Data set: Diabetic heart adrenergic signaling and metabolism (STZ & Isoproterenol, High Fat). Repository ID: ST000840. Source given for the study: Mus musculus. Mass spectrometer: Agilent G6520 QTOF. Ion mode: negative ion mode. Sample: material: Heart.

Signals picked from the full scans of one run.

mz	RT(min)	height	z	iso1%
287.917	18.96	2.3e3	-	-
487.284	18.97	4.3e3	-	-
287.914	18.97	2.2e3	-	-
366.889	18.97	1.6e3	1	29
288.913	18.99	6.7e3	-	-
207.071	19.01	2.8e3	1	12
229.013	19.04	4.3e4	1	6
78.961	19.04	2.2e3	-	-
459.032	19.04	2.2e3	-	-
384.968	19.06	5.6e3	1	21
401.027	19.06	4.0e3	-	-
306.991	19.06	2.7e3	-	-
230.016	19.06	2.5e3	-	-
270.965	19.06	2.5e3	-	-
462.946	19.06	1.9e3	-	-
171.007	19.07	6.5e4	1	3
96.971	19.07	1.1e4	-	-
343.023	19.07	4.4e3	-	-
192.990	19.07	3.4e3	-	-
249.032	19.07	1.6e3	-	-
138.980	19.09	7.1e3	-	-
248.984	19.09	3.7e3	-	-
212.963	19.09	3.2e3	-	-
386.935	19.09	3.0e3	-	-
404.942	19.09	2.4e3	-	-
343.021	19.11	3.8e3	-	-
431.037	19.11	2.8e3	-	-
247.044	19.11	2.4e3	-	-
327.964	19.11	1.8e3	-	-
461.047	19.11	1.6e3	-	-
265.044	19.12	1.1e4	-	-
259.024	19.14	6.3e4	1	9
519.055	19.14	2.4e3	-	-
414.979	19.14	2.2e3	-	-
784.151	19.15	1.3e5	1	32
806.125	19.15	1.8e4	1	31
391.573	19.15	5.8e3	2	40
263.006	19.15	2.2e3	-	-
822.105	19.15	1.7e3	1	45
367.011	19.15	1.7e3	-	-
289.035	19.17	5.7e4	1	9
549.064	19.17	3.5e3	-	-
207.017	19.17	3.2e3	1	15
199.001	19.17	3.1e3	-	-
346.994	19.17	2.5e3	-	-
316.982	19.17	2.3e3	-	-
337.000	19.17	1.8e3	-	-
134.896	19.19	1.8e3	-	-
792.136	19.19	1.6e3	-	-
174.958	19.20	1.7e3	-	-
664.119	19.27	1.4e4	1	27
686.100	19.27	1.6e3	-	-
272.885	19.30	3.1e3	-	-
408.284	19.30	2.0e3	-	-
118.943	19.34	5.5e3	-	-
252.917	19.34	2.0e3	-	-
194.909	19.35	6.9e3	-	-
274.884	19.35	1.7e3	1	18
174.954	19.37	1.7e3	-	-
176.046	19.40	1.6e3	-	-
275.221	19.44	2.2e3	-	-
293.893	19.44	1.6e3	-	-
198.956	19.47	4.3e3	-	-
366.921	19.47	4.2e3	-	-
270.938	19.47	3.0e3	-	-
348.916	19.47	1.8e3	-	-
455.099	19.49	2.1e3	-	-
489.280	19.54	2.7e3	-	-
174.957	19.54	2.0e3	-	-
325.023	19.65	2.2e3	-	-
360.075	19.72	3.0e3	-	-
134.048	19.72	1.6e3	-	-
346.057	19.74	1.3e5	1	13
361.076	19.74	2.3e4	-	-
368.039	19.74	7.1e3	1	14
693.120	19.74	3.1e3	1	27
424.034	19.74	2.5e3	1	22
404.016	19.75	4.2e3	1	17
210.933	19.83	5.6e3	-	-
247.044	19.87	1.9e3	-	-
449.292	19.90	2.3e3	-	-
390.255	19.92	1.6e3	-	-
194.912	19.95	3.4e3	-	-
463.272	19.98	2.3e3	-	-
121.031	20.00	2.4e3	-	-
165.020	20.03	2.1e3	-	-
214.915	20.05	3.6e3	-	-
463.273	20.05	1.8e3	-	-
286.913	20.12	1.8e4	-	-
174.956	20.18	2.7e3	-	-
263.007	20.23	1.6e3	-	-
234.924	20.32	6.4e3	-	-
366.889	20.32	2.5e3	-	-
289.911	20.35	1.6e3	-	-
807.992	20.37	1.7e3	-	-
489.280	20.38	2.4e3	-	-
233.925	20.45	7.8e3	-	-
287.913	20.45	3.3e3	-	-
232.926	20.51	4.4e4	-	-
208.936	20.55	1.2e4	-	-
268.902	20.55	1.9e3	-	-
288.911	20.60	8.9e3	-	-
293.892	20.60	2.0e3	-	-
310.903	20.61	4.7e3	1	34
294.892	20.61	1.6e3	-	-
263.007	20.70	1.6e3	-	-
384.034	20.73	9.9e3	1	13
362.052	20.75	9.3e4	1	14
420.011	20.75	2.8e3	-	-
440.029	20.75	2.2e3	-	-
194.908	20.85	1.6e4	-	-
195.907	20.85	2.8e3	-	-
272.885	20.86	9.3e3	-	-
176.898	20.86	3.3e3	-	-
116.930	20.86	3.0e3	-	-
196.905	20.88	3.4e3	-	-
134.896	20.90	4.9e3	1	13
274.882	20.90	2.6e3	1	25
273.884	20.90	2.2e3	-	-
350.862	20.91	2.0e3	1	31
116.960	20.96	1.8e3	-	-
289.911	21.00	1.6e3	-	-
370.870	21.06	1.7e3	-	-
195.910	21.08	1.7e3	-	-
122.969	21.09	2.0e3	-	-
364.891	21.16	4.4e3	-	-
292.893	21.21	7.7e3	-	-
463.271	21.21	1.8e3	-	-
293.892	21.36	1.9e3	-	-
294.891	21.44	1.6e3	-	-
297.000	21.58	1.1e4	1	10
551.042	21.59	2.2e3	-	-
316.975	21.59	1.7e3	-	-
275.018	21.61	7.5e4	1	8
263.007	21.61	2.5e3	-	-
177.041	21.61	1.9e3	-	-
312.968	21.63	1.9e3	-	-
116.963	21.64	1.7e3	-	-
116.959	21.84	1.9e3	-	-
147.030	21.92	2.3e3	-	-
378.992	21.96	9.0e3	-	-
293.998	21.96	7.4e3	-	-
111.010	21.97	3.0e4	1	5
764.050	21.97	1.6e4	1	28
371.976	21.97	1.1e4	-	-
129.020	21.97	5.4e3	1	10
309.508	21.97	3.6e3	2	24
642.003	21.97	3.3e3	-	-
87.010	21.97	2.1e3	-	-
663.983	21.97	2.1e3	1	29
742.069	21.99	7.4e4	1	25
620.021	21.99	4.9e4	1	21
294.995	21.99	3.0e4	1	14
192.024	21.99	1.0e4	-	-
450.949	21.99	7.6e3	1	28
449.953	21.99	1.9e3	-	-
85.031	21.99	1.7e3	-	-
301.015	22.01	5.9e3	-	-
193.026	22.01	2.9e3	-	-
197.041	22.02	2.8e4	-	-
425.094	22.02	2.6e3	-	-
780.021	22.02	1.9e3	-	-
275.222	22.02	1.6e3	-	-
191.021	22.04	1.5e5	-	-
411.079	22.04	6.5e3	1	21
116.027	22.04	6.2e3	-	-
377.995	22.04	2.7e3	-	-
379.991	22.04	1.7e3	-	-
372.972	22.06	4.7e4	1	20
300.018	22.06	1.8e3	-	-
410.084	22.09	1.6e3	-	-
184.987	22.16	3.8e3	-	-
116.961	22.22	1.9e3	-	-
176.046	22.24	1.6e3	-	-
311.907	22.29	1.6e3	-	-
233.926	22.31	6.2e3	-	-
194.913	22.35	3.7e3	-	-
292.893	22.37	6.7e3	-	-
214.915	22.39	3.2e3	-	-
310.903	22.42	3.8e3	-	-
232.926	22.47	3.7e4	-	-
288.911	22.49	6.9e3	-	-
366.889	22.50	1.9e3	-	-
287.913	22.54	2.6e3	-	-
286.913	22.60	1.4e4	-	-
194.913	22.77	3.8e3	-	-
168.983	22.79	3.1e3	-	-
234.923	22.80	6.5e3	-	-
156.940	22.80	4.8e3	-	-
324.935	22.80	3.8e3	-	-
382.899	22.80	2.0e3	-	-
166.976	22.82	1.5e4	-	-
78.961	22.82	7.9e3	-	-
244.953	22.82	6.1e3	1	10
400.908	22.82	5.5e3	1	23
148.966	22.82	4.3e3	-	-
478.885	22.82	2.6e3	1	30
402.912	22.82	2.1e3	-	-
334.957	22.82	1.6e3	-	-
322.931	22.84	1.2e4	1	15
226.943	22.84	4.3e3	-	-
174.957	22.84	3.4e3	-	-
196.906	23.00	2.5e3	-	-
364.890	23.03	3.5e3	-	-
194.917	23.08	3.1e3	-	-
338.897	23.22	1.8e3	-	-
194.919	23.28	3.1e3	-	-
274.882	23.35	2.3e3	-	-
116.961	23.47	2.1e3	-	-
350.861	23.53	1.6e3	-	-
408.013	23.57	1.6e3	-	-
426.023	23.58	1.1e5	1	14
448.005	23.58	1.1e4	1	16
504.000	23.58	4.0e3	1	20
456.833	23.58	1.6e3	1	43
194.913	23.63	4.3e3	-	-
338.990	23.78	2.8e4	1	8
345.010	23.78	5.7e3	-	-
360.971	23.80	5.6e3	-	-
116.962	23.88	2.1e3	-	-
287.915	23.90	1.8e3	-	-
194.921	23.98	3.0e3	-	-
352.859	23.98	2.0e3	-	-
709.944	24.06	1.9e3	-	-
293.892	24.18	1.6e3	-	-
116.962	24.25	2.3e3	-	-
287.913	24.33	2.3e3	-	-
314.907	24.33	1.8e3	-	-
366.889	24.34	1.7e3	-	-
1112.985	24.49	1.6e3	-	-
337.900	24.61	2.5e3	-	-
330.920	24.64	1.6e3	-	-
744.083	24.74	2.1e3	1	28
387.553	24.74	2.1e3	-	-
274.884	24.81	2.2e3	-	-
479.971	24.81	1.6e3	-	-
519.995	24.83	2.6e3	1	24
776.110	24.83	2.3e3	-	-
260.921	24.83	1.6e3	-	-
442.019	24.84	6.6e4	1	14
464.000	24.84	8.7e3	1	12
272.884	24.94	4.5e3	-	-
396.866	24.96	6.3e3	-	-
474.844	24.96	4.0e3	1	40
534.811	24.96	2.8e3	-	-
852.082	24.97	3.1e3	1	28
472.527	24.97	2.0e3	2	35
456.834	24.97	2.0e3	-	-
808.119	24.99	1.1e5	1	28
403.558	24.99	5.3e4	2	31
830.100	24.99	1.5e4	1	30
263.006	24.99	8.3e3	-	-
194.912	24.99	5.0e3	-	-
832.083	24.99	3.3e3	1	39
134.048	24.99	2.4e3	-	-
846.071	24.99	2.1e3	1	36
414.548	25.01	5.2e3	2	32
433.541	25.01	2.7e3	2	55
397.866	25.01	2.0e3	-	-
412.827	25.01	1.7e3	-	-
330.920	25.29	1.8e3	-	-
330.918	25.44	1.7e3	1	28
440.873	25.47	1.9e3	-	-
506.992	25.57	2.8e3	1	33
259.922	25.57	2.1e3	-	-
371.540	25.59	1.1e4	2	25
766.073	25.59	4.7e3	1	35
744.084	25.60	1.8e4	1	29
398.864	25.60	1.7e3	-	-
505.990	25.62	1.8e4	-	-
395.869	25.62	1.8e3	-	-
527.971	25.64	3.8e3	1	17
184.986	25.64	1.9e3	-	-
966.000	25.67	2.1e3	-	-
521.984	25.69	4.1e3	-	-
426.024	25.70	3.0e3	1	19
259.923	25.74	2.2e3	-	-
335.903	25.82	2.4e3	-	-
136.938	25.84	6.3e3	-	-
314.907	25.87	1.6e3	-	-
257.926	25.89	2.8e3	-	-
172.959	25.90	2.6e4	-	-
173.959	25.92	3.2e3	-	-
198.956	25.95	2.9e3	-	-
293.893	25.97	1.6e3	-	-
260.921	25.99	1.6e3	-	-
336.900	26.05	9.1e3	-	-
312.908	26.07	3.8e3	-	-
155.948	26.12	2.2e3	-	-
440.874	26.12	1.7e3	-	-
338.898	26.14	2.0e3	-	-
154.948	26.15	1.7e4	-	-
258.923	26.17	9.8e3	-	-
330.920	26.17	1.6e3	-	-
214.916	26.19	2.9e3	-	-
501.276	26.40	1.9e3	-	-
366.890	26.40	1.8e3	-	-
477.274	26.40	1.6e3	-	-
473.285	26.42	2.3e3	-	-
517.283	26.45	1.7e3	-	-
287.914	26.47	2.6e3	-	-
609.351	26.47	1.7e3	-	-
529.292	26.47	1.6e3	-	-
446.266	26.47	1.6e3	-	-
691.364	26.48	1.8e3	1	59
462.273	26.48	1.7e3	-	-
664.347	26.48	1.6e3	-	-
675.365	26.50	2.0e3	-	-
637.351	26.50	1.9e3	1	59
683.349	26.50	1.7e3	-	-
617.351	26.52	2.8e3	-	-
697.358	26.52	2.1e3	-	-
665.343	26.52	1.6e3	-	-
635.359	26.53	2.7e3	-	-
416.271	26.53	2.3e3	-	-
663.357	26.53	2.2e3	-	-
682.358	26.53	1.9e3	-	-
684.352	26.53	1.7e3	-	-
607.382	26.55	3.4e3	-	-
475.302	26.55	2.2e3	-	-
671.346	26.55	2.1e3	1	63
683.357	26.55	1.8e3	-	-
699.381	26.57	4.2e3	1	52
697.352	26.57	2.5e3	1	62
715.371	26.57	1.9e3	1	61
674.366	26.57	1.8e3	-	-
711.357	26.57	1.8e3	1	71
757.395	26.57	1.7e3	1	59
643.362	26.58	3.1e3	1	59
661.372	26.58	2.9e3	-	-
753.381	26.58	2.6e3	1	58
503.281	26.58	2.5e3	-	-
727.367	26.60	2.6e3	-	-
765.368	26.60	1.6e3	-	-
673.368	26.62	3.6e3	-	-
459.305	26.62	2.2e3	-	-
487.286	26.63	4.8e3	1	35
275.223	26.63	2.1e3	-	-
791.391	26.63	1.9e3	1	60
729.368	26.63	1.8e3	-	-
447.278	26.65	3.2e3	-	-
709.357	26.65	1.8e3	-	-
463.280	26.67	2.1e3	-	-
501.273	26.67	1.8e3	-	-
737.371	26.67	1.6e3	-	-
433.298	26.68	9.2e3	1	32
489.283	26.68	3.7e3	-	-
461.279	26.70	4.7e3	-	-
591.337	26.70	2.4e3	-	-
268.904	26.70	1.6e3	-	-
208.936	26.72	1.1e4	-	-
407.282	26.72	6.1e3	1	30
257.928	26.72	2.0e3	-	-
515.288	26.72	1.8e3	-	-
210.933	26.73	4.9e3	-	-
581.369	26.73	3.2e3	-	-
449.292	26.75	3.5e3	-	-
423.276	26.77	1.7e3	-	-
242.179	26.77	1.7e3	-	-
455.136	26.78	3.8e3	1	33
390.256	26.78	2.6e3	-	-
435.284	26.78	2.4e3	-	-
403.013	26.78	2.4e3	-	-
401.152	26.78	2.1e3	-	-
211.082	26.80	6.8e4	1	16
93.037	26.80	4.6e4	1	7
271.103	26.80	2.7e4	1	21
59.017	26.80	2.4e4	1	3
325.035	26.80	1.7e4	1	22
289.059	26.80	1.3e4	1	23
679.220	26.82	3.9e3	1	64
563.120	26.82	2.3e3	-	-
509.135	26.82	2.1e3	1	41
157.125	26.83	4.0e3	-	-
230.989	26.83	2.3e3	-	-
399.056	26.85	2.4e3	1	39
309.103	26.90	2.2e3	-	-
248.976	26.91	5.4e3	-	-
171.141	26.93	3.8e3	-	-
280.986	26.93	2.6e3	-	-
285.101	27.00	2.0e4	1	25
310.905	27.00	2.0e3	-	-
394.979	27.00	1.8e3	-	-
330.982	27.01	4.0e3	-	-
380.980	27.06	6.7e3	1	8
444.976	27.06	2.7e3	-	-
430.976	27.11	7.2e3	1	9
467.129	27.11	1.6e3	-	-
519.113	27.13	8.9e3	1	43
494.972	27.13	3.1e3	-	-
199.172	27.15	2.5e3	-	-
396.865	27.18	2.0e3	1	29
465.134	27.20	9.6e3	-	-
544.968	27.20	1.8e3	-	-
480.972	27.21	3.3e3	-	-
263.010	27.21	2.0e3	-	-
489.282	27.25	1.9e3	-	-
359.120	27.31	3.5e3	1	33
265.150	27.33	1.2e4	1	14
391.286	27.33	1.8e3	-	-
